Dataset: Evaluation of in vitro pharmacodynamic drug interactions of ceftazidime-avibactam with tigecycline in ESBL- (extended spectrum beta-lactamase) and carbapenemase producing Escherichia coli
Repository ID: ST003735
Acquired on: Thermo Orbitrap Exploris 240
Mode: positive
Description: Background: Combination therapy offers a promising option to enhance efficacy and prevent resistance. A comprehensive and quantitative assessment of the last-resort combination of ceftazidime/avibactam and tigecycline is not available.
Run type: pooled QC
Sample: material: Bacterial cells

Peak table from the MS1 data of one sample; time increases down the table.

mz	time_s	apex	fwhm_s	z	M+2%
593.3647	315	4.0e6	9	1	10
217.1367	315	2.5e6	11	-	-
449.2155	315	2.0e6	21	-	-
548.3104	315	1.6e6	10	1	-
277.1675	315	1.2e6	9	-	-
649.3908	315	1.1e6	8	1	-
625.3366	315	1.1e6	7	-	-
277.0848	315	7.4e5	20	-	-
245.1315	316	2.0e6	9	1	-
639.3193	316	9.2e5	7	1	-
69.0697	317	3.2e6	5	-	-
547.3264	317	1.9e6	8	1	-
84.0806	317	1.5e6	16	-	-
534.2949	317	1.3e6	9	1	-
398.1682	317	6.3e5	10	-	-
481.2650	318	4.2e6	8	1	-
637.3576	318	1.3e6	8	1	-
256.0965	318	1.2e6	10	-	-
299.2325	318	1.0e6	48	1	-
526.3058	318	7.1e5	10	-	-
366.2019	319	1.1e6	21	-	-
121.0839	319	6.5e5	10	-	-
458.2062	319	6.1e5	10	-	-
70.0650	320	4.3e6	21	-	-
382.2444	320	4.1e6	19	1	-
69.0697	320	3.9e6	4	-	-
213.1232	320	3.4e6	20	1	-
227.1388	320	1.6e6	44	1	-
171.1490	320	9.1e5	11	-	-
215.1445	320	6.6e5	10	-	-
144.1017	320	2.1e6	14	-	-
293.1128	320	1.1e6	7	-	-
625.3910	320	8.8e5	13	1	-
562.2893	320	7.4e5	11	-	-
525.3023	321	1.9e6	21	-	-
424.2074	321	1.5e6	9	1	-
72.0794	321	1.0e6	19	-	-
218.1514	321	9.1e5	10	1	-
356.2176	321	8.4e5	13	-	-
588.3592	321	6.6e5	23	-	-
199.1076	321	6.3e5	15	-	-
534.3491	322	7.0e6	8	1	6
610.3071	322	8.1e5	7	-	-
115.0864	323	2.1e6	14	-	-
412.1840	323	8.9e5	16	-	-
86.0857	323	6.2e5	12	-	-
601.3909	324	1.4e6	7	1	-
228.1623	324	1.1e6	18	-	-
638.4225	325	2.8e6	10	1	-
257.1605	325	1.2e6	7	-	-
132.1214	325	1.1e6	4	-	-
69.0697	326	6.9e6	7	1	-
211.1439	326	6.2e6	10	1	-
546.3489	326	4.2e6	11	1	-
92.1101	326	4.0e6	17	-	-
229.1675	326	1.8e6	8	-	-
197.1282	326	1.6e6	16	-	-
215.1335	326	7.2e5	4	-	-
587.3751	326	6.7e5	17	-	-
430.2735	326	6.4e5	17	-	-
479.2970	327	6.9e6	16	1	6
657.3782	327	6.3e6	6	1	8
673.3523	327	3.6e6	6	1	12
178.0861	327	3.3e6	14	1	-
209.1031	327	3.0e6	24	1	-
173.1283	327	2.9e6	14	1	-
629.3856	327	2.6e6	6	1	-
182.0922	327	1.7e6	11	-	-
300.1913	327	1.5e6	12	1	-
577.3370	327	1.5e6	8	1	-
691.4222	327	1.4e6	11	-	-
350.1472	327	1.0e6	6	1	-
618.3232	327	8.8e5	9	1	-
603.3700	327	8.6e5	6	-	-
114.0912	327	7.9e5	7	-	-
84.0805	327	7.0e5	4	-	-
728.4534	327	6.6e5	10	-	-
228.4189	327	6.6e5	5	-	-
642.4174	327	6.4e5	6	-	-
526.3225	327	5.9e5	10	-	-
453.2103	328	2.7e6	8	1	-
437.2366	328	1.7e6	8	1	-
667.3684	328	9.6e5	7	1	-
457.2635	328	7.6e5	8	-	-
138.1154	328	6.3e5	12	-	-
132.1052	329	3.8e6	8	-	-
116.0817	329	3.5e6	6	-	-
566.3208	329	2.0e6	9	1	-
384.1584	329	1.6e6	9	1	-
156.0420	329	1.4e6	29	-	-
132.0808	329	1.4e6	14	-	-
319.1990	329	1.2e6	7	-	-
132.1076	329	8.8e5	13	-	-
421.1601	329	7.7e5	8	1	-
379.2053	329	7.7e5	30	-	-
701.3520	329	6.6e5	5	1	-
164.0704	330	4.6e6	13	1	-
677.4069	330	1.6e6	8	1	-
612.3587	330	1.4e6	7	1	-
634.3434	330	1.4e6	11	1	-
132.1065	330	9.2e5	17	-	-
132.0819	330	8.6e5	16	-	-
537.3388	330	7.3e5	8	1	-
398.1681	330	6.5e5	7	-	-
429.2703	331	2.5e6	24	-	-
221.0918	331	1.2e6	11	1	-
226.1470	331	9.5e5	7	-	-
228.4165	331	8.1e5	29	-	-
84.0806	331	5.9e5	8	-	-
233.1605	332	3.9e6	7	1	-
361.2158	332	1.3e6	8	-	-
640.4016	332	1.1e6	10	1	-
596.3755	332	7.3e5	8	-	-
574.3437	332	7.0e5	6	1	-
585.3596	332	1.0e6	8	1	-
69.0697	333	2.8e6	5	-	-
394.1968	333	1.7e6	8	1	-
575.3212	333	1.5e6	11	1	-
118.0828	333	6.1e5	4	-	-
209.1282	334	5.4e6	14	1	-
227.1519	334	1.5e6	14	-	-
490.1846	334	8.5e5	6	1	-
343.2336	335	1.5e6	9	1	-
295.1756	335	1.3e6	32	-	-
511.2502	335	1.2e6	8	1	-
159.0762	335	1.2e6	6	-	-
588.3019	335	1.0e6	7	1	-
322.1758	335	7.7e5	6	-	-
274.1871	335	6.3e5	7	-	-
444.2124	336	5.8e6	7	1	4
596.3391	336	2.2e6	11	-	-
212.1391	336	1.9e6	8	-	-
373.1601	336	1.2e6	19	1	-
669.3590	336	8.4e5	6	-	-
295.1526	336	6.0e5	6	-	-
344.1924	338	1.0e6	7	1	-
182.0810	338	9.7e5	8	-	-
589.3221	338	8.5e5	6	1	-
236.1683	339	1.7e6	17	-	-
521.2598	339	8.8e5	6	1	-
597.3425	339	7.0e5	12	1	-
118.0908	339	6.6e5	11	-	-
408.2125	340	1.2e6	8	1	-
644.3313	340	8.8e5	7	1	-
257.1465	340	7.0e5	14	-	-
118.1038	341	6.5e5	12	-	-
273.1209	341	6.0e5	17	-	-
227.1024	344	5.6e6	14	-	-
452.2499	344	3.6e6	8	1	-
488.3184	344	2.2e6	8	1	-
358.1605	344	1.4e6	8	1	-
255.1582	344	1.1e6	9	1	-
297.1554	344	7.0e5	13	-	-
120.0653	345	2.1e6	109	-	-
216.1358	345	1.9e6	7	-	-
454.2657	345	1.0e6	8	1	-
119.0831	345	7.3e5	17	-	-
70.0647	345	4.8e6	20	-	-
378.2019	345	3.3e6	30	-	-
118.0833	345	1.8e6	10	-	-
377.1850	345	1.5e6	7	-	-
228.1057	346	6.3e5	17	-	-
314.2183	348	5.3e6	8	1	-
546.3490	348	4.3e6	16	1	5
72.0806	348	2.1e6	14	-	-
577.2972	348	1.3e6	10	1	-
237.1233	349	5.3e6	9	1	-
431.2972	349	3.0e6	7	1	-
329.1491	349	1.5e6	11	1	-
320.1634	349	8.8e5	9	-	-
169.1333	350	1.7e6	7	-	-
329.1340	350	1.0e6	16	-	-
340.1838	350	8.6e5	9	-	-
356.1578	351	1.7e6	7	1	-
592.3328	351	1.2e6	9	-	-
228.4167	351	9.6e5	29	-	-
441.2339	352	2.5e6	16	1	-
447.2234	352	1.1e6	8	-	-
74.0599	352	7.9e5	10	-	-
253.0944	352	7.0e5	7	-	-
215.1458	353	7.2e6	6	1	65
374.2282	353	4.9e6	7	1	-
70.0638	353	4.4e6	21	1	-
141.0656	353	2.7e6	9	-	-
588.3593	353	2.4e6	7	1	-
603.3699	353	9.4e5	8	-	-
403.2547	353	7.0e5	8	-	-
133.0315	354	4.5e6	4	-	-
296.1682	354	1.9e6	6	-	-
502.3230	354	1.4e6	7	1	-
500.3071	355	3.3e6	7	1	-
288.1913	355	2.1e6	8	-	-
215.1484	355	2.1e6	11	-	-
429.2702	355	1.9e6	12	1	-
182.0810	355	1.4e6	13	-	-
273.1555	355	1.1e6	14	-	-
500.2231	355	8.0e5	7	-	-
566.3171	356	1.8e6	6	1	-
574.3436	356	1.4e6	9	1	-
144.1017	356	1.2e6	8	-	-
611.3752	356	1.2e6	11	-	-
136.0755	356	1.1e6	7	-	-
215.1832	356	1.1e6	14	-	-
352.1865	356	8.6e5	9	-	-
427.2544	356	6.9e5	9	-	-
512.2705	356	5.9e5	7	-	-
495.2807	357	3.0e6	6	1	-
72.0806	357	2.3e6	15	-	-
302.1495	357	1.8e6	6	1	-
617.3856	357	8.5e5	9	1	-
559.3441	357	8.2e5	6	1	-
370.1735	357	6.8e5	19	-	-
488.3073	358	3.4e6	6	1	-
274.1758	358	3.2e6	7	1	-
76.0755	358	3.1e6	8	-	-
630.3156	358	1.2e6	6	1	-
312.1316	358	6.5e5	7	-	-
61.0104	358	6.2e5	5	-	-
131.1177	359	4.1e6	8	-	-
150.0539	359	8.2e5	5	-	-
217.0969	359	7.2e5	7	-	-
114.0912	359	7.1e5	8	-	-
247.0981	359	7.0e5	7	-	-
497.2602	359	6.1e5	7	-	-
152.0539	359	6.6e6	5	-	-
357.2128	359	5.2e6	7	1	-
397.2442	359	2.6e6	13	1	-
247.1012	359	1.6e6	8	-	-
344.1449	359	8.7e5	7	-	-
376.1521	359	7.5e5	6	-	-
213.1597	359	6.8e5	10	-	-
248.1105	360	1.7e6	6	-	-
472.2843	360	1.3e6	18	-	-
603.3162	360	1.0e6	6	1	-
681.3839	360	9.1e5	6	1	-
706.3795	360	8.4e5	6	-	-
350.1591	360	6.3e5	6	-	-
699.3401	361	6.5e6	7	1	-
578.3208	361	3.8e6	6	1	-
471.2920	361	2.3e6	7	1	-
358.1605	361	2.1e6	8	1	-
355.1609	361	1.3e6	7	-	-
643.3472	361	1.2e6	6	1	-
512.2905	361	7.7e5	9	1	-
66.2534	361	6.6e5	6	-	-
461.2421	361	5.8e5	9	-	-
201.1232	362	6.5e6	8	1	-
173.1282	362	5.8e6	7	1	-
543.3128	362	1.8e6	8	1	-
248.1074	362	1.5e6	7	-	-
61.7781	362	7.2e5	7	-	-
102.0548	363	3.2e6	7	-	-
721.3221	363	2.4e6	7	1	-
152.0623	363	1.3e6	9	-	-
737.2963	363	1.2e6	7	1	-
376.1535	363	9.4e5	5	-	-
153.0572	363	9.2e5	10	-	-
228.4186	363	7.1e5	13	-	-
709.3783	363	6.6e5	5	1	-
493.2144	363	6.1e5	5	-	-
372.1559	364	6.3e6	9	1	-
471.2808	364	5.8e6	21	-	-
655.3140	364	3.7e6	5	1	-
511.2868	364	3.5e6	9	-	-
532.2791	364	2.7e6	7	1	-
677.2961	364	2.0e6	5	1	-
575.3213	364	1.8e6	7	1	-
129.1020	364	1.0e6	14	-	-
628.2997	364	8.9e5	7	-	-
445.2653	364	8.0e5	7	1	-
150.0827	364	7.9e5	9	-	-
606.3157	364	7.2e5	9	-	-
401.1848	364	6.5e5	6	-	-
693.2700	364	6.4e5	7	-	-
549.2425	364	6.4e5	9	-	-
134.0310	364	5.8e5	11	-	-
520.2792	365	5.2e6	10	1	4
344.1036	365	4.8e6	5	1	-
378.2019	365	4.0e6	7	1	-
135.0274	365	3.0e6	11	-	-
328.1297	365	2.4e6	6	1	-
138.0547	365	1.9e6	9	-	-
150.0537	365	1.7e6	9	-	-
657.3238	365	1.3e6	6	1	-
611.2878	365	1.3e6	5	-	-
157.0969	365	1.1e6	15	-	-
87.0261	365	9.3e5	11	-	-
74.0599	365	8.8e5	20	-	-
591.3160	366	7.0e6	6	1	-
102.0548	366	4.1e6	6	-	-
61.0105	366	2.9e6	10	-	-
151.0575	366	2.7e6	11	-	-
286.1640	366	1.6e6	5	-	-
265.1544	366	1.5e6	14	1	-
667.3767	366	1.4e6	9	1	-
531.2951	366	1.2e6	6	1	-
316.1975	366	1.0e6	9	-	-
519.2551	366	9.6e5	8	1	-
109.0631	366	8.9e5	12	-	-
633.2700	366	7.4e5	5	-	-
176.0738	366	6.4e5	14	-	-
527.1926	366	5.9e5	13	-	-
330.2019	367	4.1e6	7	1	-
251.1136	367	1.5e6	9	-	-
138.0484	367	1.5e6	12	-	-
613.2975	367	1.0e6	5	1	-
508.2791	367	5.8e5	6	-	-
287.1731	368	2.8e6	6	-	-
211.1439	368	2.5e6	7	1	-
183.1490	368	1.8e6	7	-	-
400.1861	368	1.3e6	6	-	-
245.1493	368	1.2e6	8	-	-
505.2762	368	1.1e6	6	1	-
320.1964	368	1.0e6	7	-	-
615.3702	368	9.6e5	7	-	-
663.3700	368	8.7e5	6	1	-
609.2997	368	8.3e5	4	-	-
511.2188	368	7.4e5	8	-	-
71.5444	368	6.5e5	6	-	-
308.1577	369	5.6e6	6	1	-
470.2967	369	2.8e6	8	1	-
593.3257	369	2.7e6	5	1	-
491.2498	369	2.5e6	6	1	-
645.3805	369	1.8e6	8	1	-
150.0339	369	8.0e5	10	-	-
302.2070	369	7.2e5	13	-	-
352.1864	370	1.5e6	7	1	-
511.3231	370	1.3e6	6	1	-
527.2817	370	1.1e6	7	-	-
203.1320	370	7.5e5	3	-	-
481.2053	370	7.2e5	12	-	-
556.3331	371	1.3e6	10	1	-
204.1360	371	7.8e5	6	-	-
400.2187	372	2.6e6	13	-	-
313.1213	372	9.2e5	7	-	-
443.2496	372	4.5e6	11	1	-
574.3436	372	3.3e6	7	-	-
419.1446	372	2.4e6	6	1	-
457.2653	372	2.2e6	20	1	-
200.1028	372	1.8e6	17	-	-
185.1283	372	1.3e6	9	-	-
465.2315	372	7.6e5	10	-	-
457.2764	372	7.1e5	7	-	-
308.1237	372	6.9e5	5	-	-
157.1333	373	2.3e6	10	1	-
60.0554	373	1.5e6	6	-	-
412.1836	373	7.6e5	7	-	-
555.2439	374	1.3e6	15	-	-
588.3592	374	1.0e6	6	1	-
733.4328	374	9.5e5	6	1	-
369.2493	374	8.0e5	8	-	-
204.1362	374	7.0e5	4	-	-
209.1282	375	2.3e6	12	1	-
599.3752	375	1.2e6	6	1	-
508.2871	375	1.1e6	7	-	-
203.1451	375	8.3e5	11	-	-
203.1338	375	7.6e5	7	-	-
396.2102	375	6.3e5	7	-	-
433.2765	375	6.0e5	6	-	-
60.0555	376	3.6e6	8	-	-
674.3859	376	6.0e5	7	-	-
473.2822	377	9.1e5	7	-	-
90.0548	378	2.8e6	10	-	-
456.2083	378	9.2e5	7	-	-
436.2160	378	7.6e5	8	-	-
215.1312	378	7.0e5	16	-	-
227.1519	378	6.3e5	10	-	-
414.2343	379	4.5e6	10	1	-
585.3596	379	3.1e6	11	1	-
419.2607	379	2.2e6	8	1	-
215.1333	379	1.2e6	8	-	-
429.2704	379	1.1e6	9	1	-
471.2208	379	8.2e5	13	-	-
229.1181	379	6.5e5	12	-	-
399.2234	379	6.4e5	13	-	-
452.1902	379	6.1e5	9	-	-
449.2389	380	6.3e6	11	1	-
172.0966	380	3.0e6	6	1	-
296.1793	380	1.9e6	21	-	-
359.1444	380	1.6e6	6	-	-
215.1319	380	1.1e6	11	-	-
683.3708	380	1.0e6	13	-	-
431.2494	380	9.6e5	7	-	-
487.1947	380	8.8e5	12	-	-
217.1453	380	6.6e5	10	-	-
320.1712	381	5.2e6	7	1	-
120.0806	381	4.9e6	30	-	-
491.2495	381	4.4e6	7	1	-
226.1296	381	4.0e6	6	1	-
243.1336	381	3.7e6	19	-	-
582.3237	381	3.2e6	8	1	-
441.2339	381	3.0e6	15	1	-
130.0496	381	2.7e6	7	-	-
216.1358	381	1.3e6	9	-	-
215.1441	381	1.3e6	5	-	-
191.1177	381	9.1e5	6	-	-
361.2096	381	8.1e5	7	-	-
217.1425	381	7.7e5	7	-	-
106.0497	381	5.8e5	29	-	-
145.1082	382	5.7e6	7	-	-
